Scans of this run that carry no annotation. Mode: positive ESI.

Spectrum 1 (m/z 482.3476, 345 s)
109.102:10.5  124.077:9.4  135.116:13.1  145.103:7.8  151.076:17.9  152.081:6.4  159.122:6.2  177.163:6.2  187.114:9.7  191.143:11.2
237.109:6.0  322.192:7.8  322.274:100.0  323.275:18.4  324.276:6.9  383.292:7.6  465.166:6.2  479.291:7.3

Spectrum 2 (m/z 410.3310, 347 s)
95.087:4.6  123.120:3.7  145.102:3.2  151.075:4.2  156.092:3.5  158.093:4.0  176.032:4.5  189.125:3.5  208.062:20.6  215.188:3.4
250.252:100.0  251.257:28.5  288.039:6.8  337.206:3.7  408.296:3.7

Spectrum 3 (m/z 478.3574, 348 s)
139.053:10.2  139.070:7.8  145.100:10.2  149.098:13.6  151.075:28.4  165.092:100.0  166.097:8.8  171.119:10.9  173.134:11.1  177.089:17.3
189.125:8.8  191.106:24.8  193.157:8.5  205.119:17.3  219.138:8.5  399.284:13.1  417.295:11.2  475.303:10.7

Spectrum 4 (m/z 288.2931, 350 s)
95.084:6.4  115.025:5.6  115.056:33.2  135.045:55.3  136.048:11.6  143.049:26.1  151.096:6.9  159.050:6.0  171.043:21.5  173.059:12.7
184.074:5.8  201.056:100.0  202.061:25.6  226.256:5.6  240.270:23.9  252.261:9.9  270.278:13.9  286.143:7.7

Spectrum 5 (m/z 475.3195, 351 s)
107.086:7.8  121.040:21.1  121.101:6.1  139.049:100.0  140.052:12.2  147.115:10.3  149.093:7.9  159.114:6.8  165.091:21.9  187.148:6.4
189.125:6.5  189.165:6.2  196.058:7.6  201.163:7.1  205.127:7.5  215.181:10.0  415.295:9.2  475.317:43.3

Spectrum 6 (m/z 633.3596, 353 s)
85.032:6.2  91.056:10.0  117.071:6.2  122.026:8.9  129.071:8.5  130.084:24.5  133.100:8.6  144.102:18.1  148.102:7.4  157.102:5.9
164.036:9.1  171.115:8.4  174.136:5.4  183.066:7.2  349.202:5.8  349.269:9.8  456.310:5.8  633.355:100.0

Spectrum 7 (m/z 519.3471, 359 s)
125.061:3.9  141.066:100.0  142.064:7.4  149.132:4.0  184.071:4.4  209.050:3.7  324.088:3.8  395.231:3.8  413.234:14.8  417.308:22.3
418.315:5.8  431.242:12.5  432.248:5.0  449.253:9.1  459.322:5.8  516.374:3.7  517.347:16.8  519.342:76.0

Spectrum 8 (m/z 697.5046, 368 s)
307.224:15.5  308.227:4.1  413.266:100.0  414.269:23.8  415.274:4.1

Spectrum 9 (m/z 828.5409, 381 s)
121.065:5.3  216.064:11.9  268.265:9.7  299.257:100.0  300.264:13.7  337.157:7.4  379.220:5.3  379.285:21.2  380.283:7.0  393.263:15.6
422.269:19.3  437.197:6.6  437.295:9.5  440.275:47.7  441.277:15.3  471.306:7.8  472.311:5.8  528.299:6.3

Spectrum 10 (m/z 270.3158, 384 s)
139.069:3.8  151.009:3.7  156.177:3.9  158.113:3.7  158.190:57.6  159.195:4.2  172.933:3.5  172.955:4.8  173.131:6.5  188.913:3.5
254.286:3.8  270.317:100.0

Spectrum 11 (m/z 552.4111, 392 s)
123.115:9.5  136.111:41.6  165.091:64.6  167.070:19.1  175.077:9.7  180.102:100.0  181.105:12.7  203.109:14.1  259.179:24.8  426.272:12.1
442.365:20.6  443.373:9.9  457.316:10.5  516.388:86.6  517.393:28.7  518.388:16.4  534.403:21.5  550.308:10.2

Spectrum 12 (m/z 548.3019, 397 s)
165.090:3.8  180.103:8.6  224.134:2.7  259.186:2.5  300.176:4.8  301.188:2.6  313.153:2.0  365.299:2.0  413.227:1.9  425.254:2.1
426.261:2.5  486.341:2.1  512.274:3.7  530.282:11.4  531.293:4.6  532.295:2.0  532.407:2.0  548.297:100.0

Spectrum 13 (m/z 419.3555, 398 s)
110.072:3.5  201.083:3.9  242.108:8.7  255.117:4.2  256.122:11.4  270.140:100.0  271.148:3.8  282.138:3.1  284.155:22.6  315.135:3.1
342.162:9.3  344.175:12.6

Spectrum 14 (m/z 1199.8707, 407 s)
415.281:100.0  416.284:26.6  417.288:3.5  433.292:5.2  807.571:10.5  808.577:4.7

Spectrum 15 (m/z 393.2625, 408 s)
95.082:5.2  133.096:8.6  143.086:5.5  145.020:5.6  145.099:8.4  149.023:6.0  163.997:5.9  271.099:5.4  335.134:7.8  378.288:5.1
391.191:5.0  393.261:100.0

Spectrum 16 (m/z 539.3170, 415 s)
86.098:3.9  104.108:52.7  121.103:3.1  146.981:22.1  184.075:13.0  216.977:4.9  240.104:3.6  319.194:3.8  337.206:10.4  337.275:19.2
439.219:3.4  473.193:10.9  483.247:100.0  484.250:8.6  502.331:12.4  503.333:4.6

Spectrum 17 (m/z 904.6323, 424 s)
216.064:5.2  282.278:7.8  313.273:100.0  314.276:14.1  393.238:8.3  436.281:24.8  437.288:5.5  454.293:80.4  455.295:15.9

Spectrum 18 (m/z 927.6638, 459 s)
317.179:23.0  318.180:3.6  335.188:100.0  336.192:18.5  337.192:3.1  353.199:59.3  354.202:10.5  371.209:9.5  595.402:24.3  596.408:11.0
613.412:10.9  614.414:4.6  631.425:9.6  632.424:4.2

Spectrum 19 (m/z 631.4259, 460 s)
317.178:23.0  318.184:3.1  335.188:100.0  336.190:16.1  337.187:3.0  353.199:37.3  354.200:7.0

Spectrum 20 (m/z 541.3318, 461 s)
104.107:32.1  146.982:14.9  165.089:4.0  184.074:6.0  216.978:3.1  339.221:3.0  339.288:20.2  444.365:4.1  475.212:5.0  485.263:100.0
486.270:5.5  504.272:3.4  504.345:8.7  505.342:3.6

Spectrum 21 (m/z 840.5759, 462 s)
104.108:33.8  146.983:3.7  485.263:87.6  486.265:20.8  487.274:3.1  544.336:100.0  545.339:30.8  546.344:4.6

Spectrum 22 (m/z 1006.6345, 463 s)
104.107:21.5  184.073:35.4  482.362:4.6  485.262:9.5  504.343:6.2  522.353:100.0  523.358:27.0  524.362:4.3  544.336:21.2  545.341:4.5

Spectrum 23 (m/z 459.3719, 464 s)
109.103:8.8  114.099:11.1  123.118:13.4  134.098:7.9  137.097:9.1  149.131:7.6  165.090:100.0  166.096:7.5  189.166:6.8  203.181:6.8
205.121:11.9  215.172:6.4  356.328:73.9  357.332:16.0  398.351:41.8  399.357:9.1  415.378:55.3  416.378:11.5

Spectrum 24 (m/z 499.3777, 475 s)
95.086:5.3  100.039:6.5  104.109:8.7  161.127:5.7  166.095:5.4  184.074:41.9  189.165:11.8  279.161:5.6  333.237:8.1  337.270:36.0
338.271:5.8  343.200:6.0  385.281:6.3  415.329:12.3  469.374:12.5  496.317:5.5  497.352:19.8  499.375:100.0

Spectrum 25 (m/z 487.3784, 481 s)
105.072:4.2  133.100:2.9  173.134:4.4  177.161:15.3  178.168:4.1  187.146:10.2  189.162:4.4  203.181:3.8  233.152:5.4  247.171:4.9
299.198:3.0  313.274:3.3  352.190:3.1  374.970:3.4  419.174:3.1  424.244:3.5  485.344:5.7  487.374:100.0

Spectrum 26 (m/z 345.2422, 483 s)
160.098:4.7  283.265:3.3  343.309:100.0  345.240:11.2

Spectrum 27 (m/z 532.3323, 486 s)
135.118:7.0  136.038:4.5  148.042:3.5  166.048:5.6  176.991:4.8  192.063:4.2  195.003:10.3  242.117:12.8  243.125:3.7  256.174:4.8
260.128:6.5  339.291:5.5  354.242:35.5  355.243:7.2  372.253:100.0  373.255:20.5  374.259:4.3  471.290:3.7

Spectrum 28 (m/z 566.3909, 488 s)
165.091:100.0  166.096:12.3  177.091:3.6  191.106:3.6  205.123:7.7  426.350:4.2  427.358:12.4  428.360:3.4

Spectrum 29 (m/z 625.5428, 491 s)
259.242:3.3  295.264:5.7  317.208:3.4  393.971:4.9  455.988:4.2  475.993:4.6  477.989:6.8  540.006:17.0  541.008:7.2  558.016:4.7
622.029:100.0  623.031:68.4  624.033:13.0

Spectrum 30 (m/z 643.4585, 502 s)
317.207:100.0  318.211:20.8  319.218:5.6  320.253:6.7  349.235:25.5  522.266:5.1  561.390:12.1  562.408:3.1

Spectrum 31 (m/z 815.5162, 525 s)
95.089:0.6  184.071:0.6  187.154:0.5  209.080:0.5  319.228:0.5  490.329:2.9  491.332:0.7  517.292:1.0  518.290:0.9  524.375:0.7
815.512:100.0

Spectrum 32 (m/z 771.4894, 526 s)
175.112:0.7  184.073:1.4  223.067:0.8  279.235:0.9  291.229:0.6  297.123:0.5  321.077:0.6  351.248:5.4  352.241:0.5  353.165:0.8
353.265:0.7  431.314:1.1  435.272:0.6  437.195:0.7  454.125:0.5  473.277:0.6  771.488:100.0

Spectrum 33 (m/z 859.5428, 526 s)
104.108:1.8  133.085:1.0  155.070:0.7  174.973:0.8  273.222:0.7  341.304:0.8  351.251:1.0  354.193:0.8  361.268:1.8  392.309:1.4
428.364:0.7  475.184:0.7  490.346:0.9  523.339:1.7  529.351:0.7  544.241:0.8  546.386:0.7  859.540:100.0

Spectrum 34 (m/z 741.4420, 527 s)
200.026:0.6  309.174:1.3  319.223:0.6  349.204:0.6  351.248:0.7  353.199:1.6  354.194:0.7  367.214:4.2  389.170:0.6  413.220:4.5
413.302:0.7  414.222:1.3  415.219:0.9  427.234:1.3  655.337:0.6  683.439:3.2  684.440:0.8  741.440:100.0

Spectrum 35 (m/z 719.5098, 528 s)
351.250:35.1  352.256:5.9  391.245:100.0  392.249:18.8

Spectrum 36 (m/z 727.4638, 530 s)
333.154:1.4  361.271:17.3  362.278:2.9  391.244:40.5  392.248:7.7  727.461:100.0

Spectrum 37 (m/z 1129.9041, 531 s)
195.138:3.5  323.273:4.6  341.284:13.9  342.287:3.5  359.294:100.0  360.297:24.2

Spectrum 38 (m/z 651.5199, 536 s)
323.255:11.3  336.176:3.2  337.270:4.9  351.250:100.0  352.254:18.6

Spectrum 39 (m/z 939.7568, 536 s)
339.221:17.0  340.224:3.5  357.231:48.2  358.235:9.2  375.242:8.6  639.487:100.0  640.490:37.3  641.493:8.0

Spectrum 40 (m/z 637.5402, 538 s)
323.256:45.5  324.260:8.6  337.271:100.0  338.274:22.1  339.221:19.0  357.231:21.8  358.237:3.2  375.243:3.4

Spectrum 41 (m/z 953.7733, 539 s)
336.176:14.1  339.219:29.9  340.226:7.5  357.231:98.6  358.235:20.6  375.242:17.4  380.249:3.9  618.432:5.7  639.486:100.0  640.490:35.0
641.490:6.9  653.504:91.1  654.504:33.4  655.506:7.8

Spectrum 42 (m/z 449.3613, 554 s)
120.081:21.6  150.068:6.0  151.076:100.0  152.080:11.1  165.093:4.3  166.088:14.1  177.089:8.4  189.088:4.1  191.106:40.7  192.110:7.8
203.107:5.2  205.121:14.0  206.127:4.3  219.138:3.1  412.333:3.1  430.345:4.3

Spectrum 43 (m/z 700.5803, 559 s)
190.130:10.8  199.136:7.0  360.280:39.8  360.781:16.9  361.282:4.9  363.287:100.0  364.290:8.3

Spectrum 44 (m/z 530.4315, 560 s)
95.087:3.5  98.976:8.4  123.114:4.0  160.119:5.1  169.124:3.5  172.119:4.4  178.132:5.6  181.125:27.9  190.131:100.0  199.134:44.0
321.210:31.3  322.212:8.7  351.275:3.5  360.278:41.2  360.781:18.7  361.241:5.4  361.283:6.4  379.250:13.0

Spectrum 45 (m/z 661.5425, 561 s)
321.240:100.0  322.243:21.3  363.287:17.3  364.291:3.4

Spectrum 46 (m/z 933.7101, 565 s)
337.205:10.4  355.215:31.8  356.219:6.0  373.225:7.5  635.455:100.0  636.459:38.3  637.461:8.2

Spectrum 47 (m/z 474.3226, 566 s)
134.060:7.5  153.041:5.3  160.039:20.8  178.050:65.4  179.053:5.8  196.060:100.0  197.064:10.2  355.215:3.2

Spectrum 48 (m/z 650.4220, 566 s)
215.058:17.2  271.083:13.3  273.078:10.1  285.081:7.0  299.116:7.8  321.238:15.9  332.142:9.7  334.159:13.3  350.154:26.8  351.158:8.3
352.171:11.4  353.176:20.9  355.178:10.3  370.189:22.8  371.187:100.0  372.189:20.5  373.186:31.0  384.158:9.1

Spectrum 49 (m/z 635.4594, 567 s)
184.070:8.8  321.240:47.0  322.243:10.6  337.205:31.9  338.208:6.7  355.215:100.0  356.218:20.3  373.224:28.1  374.227:3.8  635.459:17.2

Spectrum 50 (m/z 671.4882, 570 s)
125.022:3.0  321.239:17.4  373.234:100.0  374.238:22.6  375.244:3.2

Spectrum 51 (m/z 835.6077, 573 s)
373.236:18.6  484.353:13.9  485.360:100.0  486.363:26.3  487.366:3.5

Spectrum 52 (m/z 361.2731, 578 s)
95.051:6.6  98.974:38.4  102.968:6.3  107.085:6.7  111.067:6.1  116.988:11.8  133.103:6.1  134.069:5.8  147.115:7.3  168.117:19.3
182.108:5.9  189.122:10.3  258.035:6.3  268.301:8.6  289.098:6.4  291.103:6.7  296.297:18.1  361.274:100.0

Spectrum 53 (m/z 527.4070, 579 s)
98.976:19.2  116.985:5.2  168.117:3.7  189.122:100.0  190.124:4.3  198.128:55.6  207.133:3.3  335.228:8.5  358.264:44.6  358.764:17.4
359.265:6.0  377.237:34.9  378.241:5.9

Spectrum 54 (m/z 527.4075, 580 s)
98.976:17.5  116.987:3.9  189.122:100.0  190.124:5.3  198.128:54.9  321.280:3.8  335.227:6.8  358.264:39.9  358.765:14.9  359.267:6.0
377.236:31.4  378.239:6.5

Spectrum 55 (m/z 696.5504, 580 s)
189.122:25.3  198.128:25.2  358.263:100.0  358.765:42.8  359.266:11.4  361.271:86.3  362.274:7.6  377.236:8.8

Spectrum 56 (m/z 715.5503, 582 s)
361.271:56.7  362.274:13.6  377.266:100.0  378.269:23.4

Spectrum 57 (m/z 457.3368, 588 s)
107.084:11.5  109.101:7.7  119.085:10.1  121.103:24.2  137.098:7.9  147.116:12.5  161.130:10.2  164.085:11.0  165.092:100.0  166.097:9.8
175.083:8.6  187.148:18.7  191.175:15.8  201.161:15.6  205.125:18.0  438.334:14.2  440.326:9.9  457.331:23.0

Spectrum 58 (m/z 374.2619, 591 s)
93.071:4.8  95.087:5.6  109.102:12.2  113.062:5.8  131.003:16.2  135.118:4.6  147.117:4.8  149.016:10.6  161.134:5.2  163.150:6.1
167.021:6.2  223.048:5.1  263.239:7.5  319.195:48.5  320.198:10.3  337.204:100.0  338.206:18.4  355.219:6.0

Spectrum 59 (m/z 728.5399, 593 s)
131.002:3.9  149.012:4.5  197.120:22.3  206.123:4.1  243.143:6.9  263.237:6.6  319.194:11.1  337.204:25.2  337.271:5.8  338.209:4.5
374.258:85.7  374.759:42.0  375.258:11.5  377.266:100.0  378.269:9.7  393.231:6.4

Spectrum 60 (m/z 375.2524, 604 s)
93.068:9.3  98.978:7.4  119.082:11.8  120.082:14.4  137.096:8.0  145.101:16.5  151.075:9.3  159.118:9.6  186.136:6.6  217.195:6.6
241.115:6.7  293.254:8.3  317.180:11.6  331.190:9.0  335.177:10.3  337.204:6.4  358.290:6.6  375.249:100.0

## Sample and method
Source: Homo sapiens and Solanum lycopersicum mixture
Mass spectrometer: maXis
Preparation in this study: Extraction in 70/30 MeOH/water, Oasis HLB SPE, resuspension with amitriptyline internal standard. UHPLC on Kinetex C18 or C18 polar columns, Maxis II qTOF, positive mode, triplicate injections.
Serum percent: 0
Material: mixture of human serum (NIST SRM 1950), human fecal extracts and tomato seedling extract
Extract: 70/30 methanol/water, SPE Oasis HLB
Title: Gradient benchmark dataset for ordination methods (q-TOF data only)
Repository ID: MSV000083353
